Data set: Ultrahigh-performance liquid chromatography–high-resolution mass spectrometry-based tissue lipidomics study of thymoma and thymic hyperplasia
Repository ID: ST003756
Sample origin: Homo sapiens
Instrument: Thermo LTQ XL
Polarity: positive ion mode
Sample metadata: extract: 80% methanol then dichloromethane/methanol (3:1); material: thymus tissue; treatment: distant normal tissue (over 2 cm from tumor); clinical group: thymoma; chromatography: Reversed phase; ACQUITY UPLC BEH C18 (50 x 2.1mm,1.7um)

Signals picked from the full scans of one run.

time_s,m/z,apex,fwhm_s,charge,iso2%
356,273.493,1.1e4,11,-,-
356,135.260,1.0e4,9,-,-
356,640.564,9.9e3,11,1,-
356,198.685,7.7e3,11,-,-
356,541.084,6.4e3,9,3,-
356,541.634,6.3e3,9,3,-
356,429.202,6.3e3,7,-,-
356,540.789,6.0e3,11,3,-
356,540.854,5.9e3,11,-,-
356,541.515,4.9e4,11,1,-
356,764.519,4.3e4,10,1,12
356,135.386,1.0e4,12,-,-
356,541.619,8.6e3,11,-,-
356,768.551,8.1e3,10,-,-
356,794.747,7.1e3,19,-,-
356,542.007,6.6e3,7,2,-
357,540.564,6.0e4,13,1,17
357,540.578,5.1e4,9,1,-
357,833.584,1.4e4,12,1,-
357,540.777,6.8e3,5,-,-
357,540.900,5.6e3,9,2,-
358,196.799,1.8e4,6,-,-
358,283.741,1.5e4,14,-,-
358,540.313,7.5e3,8,1,-
358,540.300,7.0e3,8,2,-
358,543.552,6.7e3,14,-,-
358,769.554,6.6e3,5,-,-
359,540.475,4.3e4,9,1,-
359,540.572,3.0e4,7,-,-
359,541.592,1.5e4,10,-,-
359,198.694,8.1e3,5,-,-
359,540.271,6.0e3,8,-,-
359,584.539,5.6e3,17,1,-
360,852.556,1.5e4,8,1,-
360,540.674,1.3e4,10,-,-
360,540.748,7.0e3,10,-,-
360,540.313,5.5e3,5,-,-
360,540.329,5.5e3,11,-,-
361,198.691,8.6e3,15,-,-
363,524.503,2.0e4,10,1,-
363,198.689,9.1e3,16,-,-
364,536.182,2.9e4,11,1,40
364,668.558,8.8e3,11,1,-
365,536.151,2.6e4,9,-,-
365,536.145,2.4e4,13,1,34
366,541.156,1.0e4,11,-,-
367,564.194,4.9e4,11,1,22
367,878.572,3.8e4,10,1,11
367,566.548,3.8e4,18,1,-
367,537.152,1.8e4,8,-,-
367,537.201,6.6e3,9,1,-
367,630.506,5.9e3,9,1,-
367,537.191,5.9e3,10,-,-
368,540.159,5.4e4,10,-,-
368,719.566,1.2e4,13,-,-
368,134.043,5.8e3,12,-,-
369,537.146,9.7e3,7,-,-
370,592.563,7.7e3,9,1,-
370,198.682,5.6e3,4,-,-
371,283.299,3.9e4,9,1,-
371,241.252,3.4e4,8,1,-
371,536.186,1.7e4,15,-,-
371,516.424,1.1e4,32,-,-
371,114.091,7.9e3,37,-,-
371,631.493,6.8e3,11,1,-
373,760.509,8.5e3,15,1,-
373,536.189,6.5e3,14,-,-
374,196.802,7.1e3,8,-,-
374,545.457,6.2e3,25,1,-
375,132.101,8.0e4,32,-,-
375,740.521,7.3e4,8,1,5
375,744.551,4.5e4,11,-,-
375,266.284,2.1e4,8,1,-
375,103.122,1.4e4,36,-,-
375,524.538,7.0e3,10,1,-
375,661.640,6.6e3,34,-,-
376,572.486,2.4e4,11,1,-
376,309.314,7.6e3,9,-,-
378,745.554,1.7e4,11,-,-
378,116.106,1.3e4,42,-,-
378,714.504,1.1e4,11,1,-
379,103.111,2.2e4,174,-,-
379,544.454,2.0e4,24,-,-
379,760.198,1.3e4,10,1,41
381,118.086,8.8e4,8,-,-
381,556.527,2.1e4,10,-,-
383,576.548,7.1e4,9,1,5
383,770.566,1.5e4,12,1,12
383,530.346,1.4e4,30,-,-
383,1024.674,1.0e4,11,1,21
384,858.597,3.3e4,11,1,11
384,557.531,6.3e3,10,-,-
384,808.601,5.5e3,7,-,-
385,582.506,1.2e4,10,1,-
385,143.154,1.0e4,29,-,-
385,186.043,9.1e3,38,-,-
385,554.475,7.5e3,11,1,-
386,174.160,8.6e4,31,-,-
386,104.106,2.0e4,38,-,-
386,660.637,1.4e4,91,-,-
